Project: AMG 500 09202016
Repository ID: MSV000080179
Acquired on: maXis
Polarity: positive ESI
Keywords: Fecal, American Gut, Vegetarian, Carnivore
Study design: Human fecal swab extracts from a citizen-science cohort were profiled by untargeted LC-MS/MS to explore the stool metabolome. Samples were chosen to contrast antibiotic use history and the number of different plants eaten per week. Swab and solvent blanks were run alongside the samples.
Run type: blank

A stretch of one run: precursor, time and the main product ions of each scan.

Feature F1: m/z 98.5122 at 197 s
96.0095 / 100
87.0041 / 76
95.0120 / 10
86.0065 / 5
90.9484 / 3
97.0116 / 3
77.9992 / 2

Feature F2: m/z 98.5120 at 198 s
96.0094 / 100
87.0042 / 72
86.0063 / 10
95.0117 / 9
90.9466 / 5
97.0104 / 4
77.9990 / 3

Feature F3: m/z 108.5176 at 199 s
87.0040 / 100
96.0091 / 86
86.0057 / 43
95.0116 / 28
105.0143 / 16
104.0183 / 12
77.0003 / 7
90.9502 / 6
98.0137 / 5
107.0131 / 3

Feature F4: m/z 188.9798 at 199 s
121.9668 / 100
144.9837 / 18
165.9615 / 17
120.9644 / 16
131.9690 / 12
119.9752 / 12
171.9963 / 11
81.0299 / 10
163.0070 / 10
183.9706 / 10
134.9844 / 8
143.9896 / 8
185.9913 / 8
89.9312 / 7
132.9698 / 7
159.9708 / 7
99.9641 / 7
102.9465 / 7
136.9572 / 6
169.9781 / 6
103.9594 / 6
148.9492 / 6
177.9758 / 6
181.9515 / 6
184.0005 / 6
116.9735 / 6
142.9843 / 6
153.0559 / 6

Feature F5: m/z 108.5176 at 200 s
87.0050 / 100
96.0096 / 99
95.0108 / 65
86.0070 / 21
99.9495 / 17
90.9465 / 15
105.0169 / 10
96.0690 / 6
80.9301 / 5
106.9601 / 5
96.1108 / 3
97.9510 / 3

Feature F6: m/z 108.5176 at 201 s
96.0093 / 100
87.0041 / 93
86.0065 / 61
95.0116 / 50
105.0132 / 16
104.0176 / 12
90.9457 / 8
97.0112 / 7
99.0089 / 7
88.9525 / 6
88.0040 / 5
99.9473 / 5
85.9009 / 4
97.9523 / 4
98.0169 / 3
80.9269 / 3
101.1290 / 3
107.0141 / 2
99.9789 / 2

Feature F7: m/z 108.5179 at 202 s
87.0035 / 100
96.0092 / 96
86.0068 / 43
105.0143 / 28
95.0122 / 27
104.0187 / 24
106.0169 / 10
77.9999 / 8
97.0106 / 7
99.9469 / 5
90.9474 / 5
89.9648 / 5
86.9829 / 4
87.1145 / 4
98.0015 / 3
87.0727 / 3
87.1024 / 3
103.9976 / 3
77.0024 / 3
97.8696 / 3
97.9525 / 3
98.9493 / 2
107.0141 / 2
85.0509 / 2

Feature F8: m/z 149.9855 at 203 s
105.9625 / 100
121.9663 / 43
116.9625 / 36
134.9726 / 21
140.9519 / 19
144.9952 / 19
98.9594 / 18
87.0418 / 16
147.0571 / 13
131.9335 / 12
90.9463 / 11
144.9796 / 11
100.9430 / 9
128.9491 / 9
127.9418 / 7
146.9749 / 7
123.9634 / 7
74.9319 / 4

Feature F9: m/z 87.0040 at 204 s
87.0055 / 100
77.0013 / 29

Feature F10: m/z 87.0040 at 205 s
87.0040 / 100
86.0069 / 35
86.9600 / 26
87.0905 / 16

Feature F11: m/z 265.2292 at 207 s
265.2285 / 100
226.8943 / 21
181.0016 / 9
236.0694 / 9
254.8898 / 8
180.8892 / 7
169.8646 / 6
116.9713 / 5
150.9716 / 5
197.8868 / 5
124.0403 / 4
190.8754 / 4
225.0412 / 4
155.9814 / 4
218.1963 / 4
223.0653 / 4
132.9619 / 4
135.9795 / 4
207.0341 / 4
83.0851 / 4
248.1628 / 4
145.0475 / 4
164.8965 / 4
164.9856 / 4
236.8968 / 4
123.0775 / 3
91.0616 / 3
168.9888 / 3

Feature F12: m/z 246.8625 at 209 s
226.8951 / 100
198.8970 / 27
208.8811 / 17
214.8966 / 15
223.0284 / 12
245.1821 / 12
245.1421 / 12
236.8726 / 12
197.8928 / 11
132.9581 / 11
148.9763 / 11
180.8878 / 9
116.9729 / 9
215.8996 / 9
159.0033 / 8
177.9769 / 7
242.8987 / 7
225.0936 / 7
178.9982 / 6
195.0643 / 6
85.1017 / 6
213.8970 / 6
142.9765 / 5
219.1642 / 5
227.9496 / 5
159.9704 / 5
170.8826 / 5
190.8763 / 5

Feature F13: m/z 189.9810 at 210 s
121.9668 / 100
167.9618 / 47
131.9666 / 16
123.9637 / 16
144.9816 / 15
105.9623 / 14
120.9666 / 14
166.9655 / 13
113.9641 / 11
183.9758 / 10
149.9544 / 10
122.9646 / 10
165.9616 / 8
105.0462 / 8
100.9682 / 7
148.9528 / 7
118.9680 / 7
152.9543 / 6
140.9557 / 6
152.9791 / 6
95.0478 / 5
177.9864 / 5
136.9277 / 5
159.9672 / 5
113.9437 / 5
133.0631 / 5
80.0546 / 5
147.9491 / 5

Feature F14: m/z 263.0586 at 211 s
235.0638 / 100
226.8936 / 44
261.2155 / 22
147.0130 / 14
134.9781 / 12
256.8832 / 12
165.0195 / 10
191.0341 / 10
236.0711 / 10
261.1363 / 9
116.9633 / 9
208.8886 / 9
123.1193 / 8
217.0486 / 8
236.8854 / 7
148.1192 / 7
189.9950 / 7
252.8967 / 7
199.0956 / 7
240.0439 / 7
162.0903 / 6
180.8748 / 6
163.9927 / 5
176.1131 / 5
198.9081 / 5
200.8706 / 5
161.8722 / 5
230.0358 / 5

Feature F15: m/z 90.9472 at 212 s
87.0032 / 100
90.9473 / 67
88.0047 / 50
74.9369 / 15
88.1253 / 11
77.9976 / 10
78.9974 / 8

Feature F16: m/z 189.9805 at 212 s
121.9675 / 100
167.9631 / 18
105.9620 / 18
144.9802 / 16
123.9668 / 11
120.9650 / 10
166.9640 / 10
131.9624 / 10
165.9654 / 8
113.9629 / 6
163.0245 / 6
116.9705 / 5
168.0373 / 5
183.9769 / 5
173.9864 / 4
183.1045 / 4
180.8880 / 4
145.9803 / 4
150.9657 / 4
135.1182 / 4
122.9710 / 4
126.9672 / 4
162.0642 / 4
165.9872 / 3
97.9665 / 3
141.9663 / 3
149.9605 / 3
159.9736 / 3

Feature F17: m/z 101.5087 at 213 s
98.0079 / 100
90.9488 / 18
89.0023 / 12
97.0113 / 8
97.0292 / 7
79.9983 / 6
74.9371 / 4

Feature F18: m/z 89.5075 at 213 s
87.0044 / 100
86.0062 / 17
77.9977 / 4
88.0059 / 2

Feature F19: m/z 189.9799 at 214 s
121.9673 / 100
144.9809 / 33
167.9619 / 26
120.9647 / 20
105.9618 / 18
148.9522 / 13
165.9609 / 10
122.9681 / 8
149.9557 / 7
131.9615 / 7
109.1028 / 7
131.9752 / 7
183.9779 / 6
166.9194 / 5
177.0950 / 5
123.9677 / 5
166.9678 / 5
146.0383 / 4
133.0998 / 4
133.0668 / 4
142.9478 / 4
150.9809 / 4
169.0757 / 4
188.0033 / 4
135.1157 / 4
152.9821 / 4
145.0221 / 4
165.0194 / 4

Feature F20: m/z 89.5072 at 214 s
87.0043 / 100
86.0057 / 18
77.9983 / 2

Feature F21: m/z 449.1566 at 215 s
444.1526 / 100
426.1382 / 62
446.1521 / 25
421.1321 / 19
445.1602 / 18
303.1651 / 14
91.0548 / 13
383.1212 / 13
180.9938 / 9
344.1910 / 8
381.0800 / 8
187.0205 / 8
196.9884 / 7
384.1009 / 7
401.1110 / 7
201.0435 / 6
235.0031 / 6
203.0503 / 6
335.0322 / 6
442.1534 / 6
447.2609 / 6
205.0115 / 6
225.0381 / 6
220.9915 / 5
412.8010 / 5
179.0171 / 5
447.1639 / 5
213.0330 / 5

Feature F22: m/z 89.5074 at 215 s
87.0042 / 100
86.0061 / 13
77.9989 / 4

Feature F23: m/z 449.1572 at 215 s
444.1510 / 100
426.1411 / 49
421.1393 / 22
303.1628 / 22
445.1530 / 14
446.1622 / 13
403.1286 / 12
442.1544 / 11
189.0379 / 10
383.1009 / 8
427.1398 / 8
180.9952 / 7
304.1623 / 7
128.0635 / 7
408.1313 / 7
162.9841 / 6
285.1435 / 6
447.2797 / 5
282.8843 / 5
196.9901 / 5
354.8062 / 5
204.0080 / 5
208.8835 / 5
449.1540 / 5
93.0685 / 5
150.9873 / 5
194.0195 / 5
203.0489 / 5

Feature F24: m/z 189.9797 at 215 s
121.9661 / 100
167.9637 / 24
105.9617 / 21
144.9816 / 20
135.1176 / 13
131.9740 / 11
113.9643 / 10
120.9647 / 10
123.9642 / 8
166.9650 / 5
108.9624 / 5
148.9529 / 5
169.0650 / 4
121.0928 / 4
147.9476 / 4
164.9858 / 3
125.0772 / 3
137.1341 / 3
119.0816 / 3
146.0808 / 3
83.0853 / 3
165.9688 / 3
119.0667 / 3
149.9622 / 3
133.9709 / 3
183.9605 / 3
83.0112 / 3
132.9681 / 3

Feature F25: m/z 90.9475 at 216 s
87.0040 / 100
88.0049 / 44
90.9467 / 41
89.0034 / 6
77.9979 / 5

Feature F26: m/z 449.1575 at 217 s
444.1520 / 100
426.1409 / 59
421.1380 / 37
383.0989 / 31
446.1537 / 30
445.1497 / 30
303.1615 / 25
162.9863 / 16
403.1209 / 16
180.8907 / 15
91.0540 / 13
447.3096 / 12
401.1325 / 11
424.1423 / 11
442.1529 / 11
258.9723 / 10
444.1053 / 9
199.0141 / 9
131.0874 / 9
423.1237 / 9
447.2532 / 9
272.9800 / 9
282.8823 / 8
356.8186 / 8
419.1408 / 8
354.8126 / 8
129.1016 / 8
302.9983 / 8

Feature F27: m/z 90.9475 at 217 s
87.0037 / 100
88.0044 / 80
90.9464 / 35
84.9980 / 10

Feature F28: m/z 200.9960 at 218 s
179.0016 / 100
153.9565 / 92
128.9505 / 52
177.9613 / 44
146.9600 / 41
159.9376 / 39
176.9805 / 33
114.9685 / 30
131.9743 / 29
90.9486 / 27
114.9494 / 25
159.9711 / 25
130.9724 / 24
129.9529 / 23
178.9688 / 23
155.9774 / 22
132.9566 / 19
132.9844 / 19
133.9906 / 18
156.9895 / 17
134.9829 / 17
196.9671 / 16
118.9661 / 16
154.9659 / 15
86.9718 / 15
198.9761 / 15
127.9798 / 14
115.9790 / 14

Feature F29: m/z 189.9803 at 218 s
121.9677 / 100
105.9621 / 24
149.9512 / 22
123.9643 / 19
167.9669 / 18
148.9543 / 18
120.9650 / 15
166.9616 / 11
144.9841 / 11
165.9588 / 10
131.9740 / 9
95.0833 / 9
117.9821 / 9
135.1164 / 7
116.9689 / 7
185.9791 / 7
114.9849 / 7
149.9886 / 7
167.0548 / 6
173.0014 / 6
105.0383 / 5
122.9667 / 5
183.9734 / 5
119.9731 / 4
123.1085 / 4
128.0653 / 4
155.0134 / 4
178.9773 / 4

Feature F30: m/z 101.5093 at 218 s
98.0073 / 100
90.9473 / 19
88.0235 / 8
89.0021 / 7
85.0298 / 5
74.9376 / 5
